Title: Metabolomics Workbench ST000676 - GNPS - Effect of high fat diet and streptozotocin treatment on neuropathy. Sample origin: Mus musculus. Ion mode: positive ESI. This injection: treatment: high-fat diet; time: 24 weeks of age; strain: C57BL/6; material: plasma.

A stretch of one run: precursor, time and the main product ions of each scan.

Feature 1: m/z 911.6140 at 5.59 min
430.3679;1
516.3106;2
517.3004;2
517.3185;1
643.4784;1
752.5284;1
753.5393;1
767.4564;4
790.4719;1
826.5392;22
826.5919;1
828.5602;1
829.5337;1
829.5602;1
853.5540;1
853.5864;1
867.5017;2
867.5330;6
867.5630;2
867.5903;1
880.5195;1
911.6145;100

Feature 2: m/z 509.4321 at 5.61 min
59.0619;24
119.0272;3
151.0774;2
165.0893;1
177.0873;1
177.0986;1
205.1177;1
233.1529;1
251.1608;1
279.2019;1
293.2180;2
301.1519;2
307.2202;3
321.2449;2
335.2594;1
355.2886;1
373.3011;2
391.2856;1
391.3205;2
409.3273;5
409.3513;2
451.3781;15
451.4036;4
465.1913;1
509.4287;100

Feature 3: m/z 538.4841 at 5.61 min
59.0635;4
88.1124;58
141.1626;3
165.0930;3
177.0919;4
219.1321;3
265.1732;3
281.0534;3
307.2363;4
321.2450;9
335.2620;4
373.3120;2
391.3310;7
409.3335;11
451.3810;73
480.2488;3
480.2782;4
538.4832;100

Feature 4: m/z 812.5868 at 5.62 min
184.0724;15
601.5081;6
753.4900;3
754.5392;100

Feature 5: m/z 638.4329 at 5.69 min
88.1126;16
279.1138;4
335.1758;4
453.1225;4
509.1850;17
565.2469;14
621.3104;87
638.4294;100

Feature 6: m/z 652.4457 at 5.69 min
101.1043;3
101.1114;2
102.1292;26
301.1535;5
369.3443;4
495.2622;9
551.3135;11
634.4869;4
635.3422;3
635.3716;6
652.4457;100

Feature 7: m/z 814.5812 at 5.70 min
184.0725;11
756.5541;100

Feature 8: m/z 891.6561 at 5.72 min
327.2875;3
613.5185;21
614.5229;100
804.5547;40
833.5780;5
874.5493;23

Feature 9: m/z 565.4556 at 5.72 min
59.0634;27
303.2376;3
345.2783;4
429.3723;26
489.3928;84
505.4308;4
565.4570;100

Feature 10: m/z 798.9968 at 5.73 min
149.0229;28
184.0771;87
391.2828;100
496.3532;19
757.4905;23
757.5605;12
780.5875;71
781.5923;24
795.4937;18

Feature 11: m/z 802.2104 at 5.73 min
203.1430;5
219.1742;100
220.1775;53
619.4708;6
729.4686;5
743.4614;7
784.5267;7
785.5310;32

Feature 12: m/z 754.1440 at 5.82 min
184.0731;100
185.0756;6
542.4902;4
543.4947;7
619.4739;3
620.4708;4
666.4800;6
667.4860;10
703.5797;25
704.5745;41
705.5812;18
725.5583;34
726.5581;48
727.5648;25
728.5610;3
743.4503;5
744.4729;5

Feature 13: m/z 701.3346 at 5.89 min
184.0754;100
414.3259;12
415.3326;8
550.4124;23
684.4677;10
684.5062;30

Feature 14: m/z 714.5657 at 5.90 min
184.0737;33
542.4930;14
573.4896;20
666.4842;31
703.5731;100
704.5666;5

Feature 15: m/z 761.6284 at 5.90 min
184.0727;18
703.5773;100

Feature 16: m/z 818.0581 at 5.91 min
184.0731;100
219.1762;7
632.3535;4
645.4682;4
645.4963;12
646.5023;9
769.4894;15
770.4825;8
782.5744;4
804.5400;6
805.5587;16
806.5114;4
806.5688;71
807.5775;58
815.9235;5
818.0551;20

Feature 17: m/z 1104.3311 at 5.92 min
184.0703;15
666.4993;3
703.5548;17
703.5915;46
704.5676;7
725.5308;14
725.5592;100
726.5548;45
726.5666;12
726.5832;30
727.5681;28
778.5405;12
782.5644;15
802.5193;6
804.5387;7
806.5763;61
807.5480;7
807.5820;12
1104.3372;54

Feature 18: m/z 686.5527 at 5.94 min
149.0223;20
167.0316;7
184.0724;5
205.0864;6
250.2520;36
268.2658;4
279.1591;25
391.2834;66
488.4832;13
506.4924;44
524.5037;7
668.5461;100
686.5622;87

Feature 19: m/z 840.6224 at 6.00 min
184.0731;11
782.5694;100

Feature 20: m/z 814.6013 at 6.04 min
184.0730;29
673.5205;3
756.5545;100

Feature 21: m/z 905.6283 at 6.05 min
341.3052;5
342.3086;4
627.5345;31
628.5370;100
888.5677;21

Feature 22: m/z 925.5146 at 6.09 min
184.0750;10
806.5707;23
807.5699;100
808.5795;13
829.5711;4
925.5041;21

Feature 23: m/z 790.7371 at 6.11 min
184.0723;40
369.3510;100
404.3880;46
649.5234;8
732.5550;66
757.5690;4

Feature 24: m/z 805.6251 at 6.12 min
184.0723;47
803.9959;2
805.6188;100

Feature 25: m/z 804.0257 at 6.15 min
184.0730;87
185.0747;9
219.1748;4
621.4724;6
621.4965;4
745.4836;6
782.5762;69
783.5769;100
784.5568;18
784.5881;20

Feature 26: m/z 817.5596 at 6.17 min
184.0733;19
645.4822;15
759.5709;4
769.4706;17
806.5703;100
807.5743;10
808.5807;5
809.5821;4

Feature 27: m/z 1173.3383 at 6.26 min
184.0720;10
745.4857;6
746.4724;4
758.5667;27
759.5763;12
760.5678;6
780.5543;27
781.5526;16
782.5710;100
783.5786;31
784.5791;8
804.5554;47
805.5576;48
806.5617;17
1173.3455;38

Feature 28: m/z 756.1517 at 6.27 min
184.0733;100
185.0762;7
615.5303;10
753.6051;13

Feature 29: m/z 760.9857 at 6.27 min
124.9990;6
184.0723;100
185.0755;44
186.0768;21
758.1509;6

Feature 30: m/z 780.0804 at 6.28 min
184.0727;48
185.0751;6
575.5065;7
597.4855;24
721.4767;30
758.5637;75
759.5702;100
760.5753;47

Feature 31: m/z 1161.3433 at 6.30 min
184.0716;16
721.4797;8
722.4856;6
758.5672;93
759.5696;44
760.5775;11
780.5496;79
781.5532;63
782.5684;100
783.5746;27
784.5570;4
784.5849;9
804.5557;34
805.5524;38
806.5628;29
1161.3430;65

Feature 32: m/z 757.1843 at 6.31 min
184.0716;100
185.0801;8
186.0780;3
496.3287;7
615.5273;4
616.5369;5
754.5321;4

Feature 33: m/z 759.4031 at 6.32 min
86.0973;4
124.9998;10
184.0724;100
184.8564;4
184.9607;6
185.0749;35
496.3385;4
497.3424;4
757.1531;17

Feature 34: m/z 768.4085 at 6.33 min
184.0732;42
185.0763;5
599.5026;16
627.5281;7
758.5718;56
759.5743;100
760.5781;62
761.5805;7

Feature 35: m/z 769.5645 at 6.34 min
184.0729;22
597.4849;9
600.5062;10
721.4785;13
758.5681;100

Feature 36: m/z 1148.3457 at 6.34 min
184.0728;8
721.4598;6
721.5095;4
758.5712;67
758.6259;4
759.5694;6
780.5472;100
781.5889;6
1148.3339;29

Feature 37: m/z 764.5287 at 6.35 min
579.5353;70
623.5044;97
764.5303;100

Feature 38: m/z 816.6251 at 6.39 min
184.0729;15
758.5720;100
808.5878;12

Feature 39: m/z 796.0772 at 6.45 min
184.0726;100
623.4971;9
624.5065;7
747.4933;14
748.5021;10
784.5847;88
785.5870;81
796.0758;20

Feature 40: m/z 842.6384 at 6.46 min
184.0735;11
784.5861;100
842.6340;26

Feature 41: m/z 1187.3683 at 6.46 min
184.0694;4
747.4998;8
784.5861;68
785.5944;7
806.5692;100
807.5618;7
1187.3646;29

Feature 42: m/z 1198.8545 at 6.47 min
623.5043;5
747.4951;8
748.5023;5
784.5874;18
784.6252;3
785.5746;3
806.5680;100
807.5715;45
808.5812;9
830.5604;4
1198.8593;78

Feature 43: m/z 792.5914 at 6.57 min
184.0733;21
651.5362;3
734.5713;38
792.5913;100

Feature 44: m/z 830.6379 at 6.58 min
184.0727;10
647.5029;7
771.4956;8
772.5851;100

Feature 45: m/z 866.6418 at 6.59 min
184.0718;9
808.5852;100

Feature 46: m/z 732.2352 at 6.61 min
184.0721;100
185.0743;14
714.5978;3

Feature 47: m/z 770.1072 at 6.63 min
124.9990;3
184.0727;100
185.0751;18
756.5482;4
757.5543;4
760.5828;5
761.5905;7
762.5913;4

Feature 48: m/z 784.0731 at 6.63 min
184.0724;100
600.5032;4
724.4950;5
760.5802;5
761.5883;5
782.0803;4
782.5674;7
784.0654;10

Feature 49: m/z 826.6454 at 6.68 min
184.0725;26
627.5229;3
766.5938;16
768.5902;100

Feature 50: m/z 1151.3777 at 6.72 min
184.0722;5
723.4959;7
760.5858;82
761.5911;7
782.5682;100
783.5718;9
1151.3669;28

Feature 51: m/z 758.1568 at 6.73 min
184.0731;100
185.0772;4
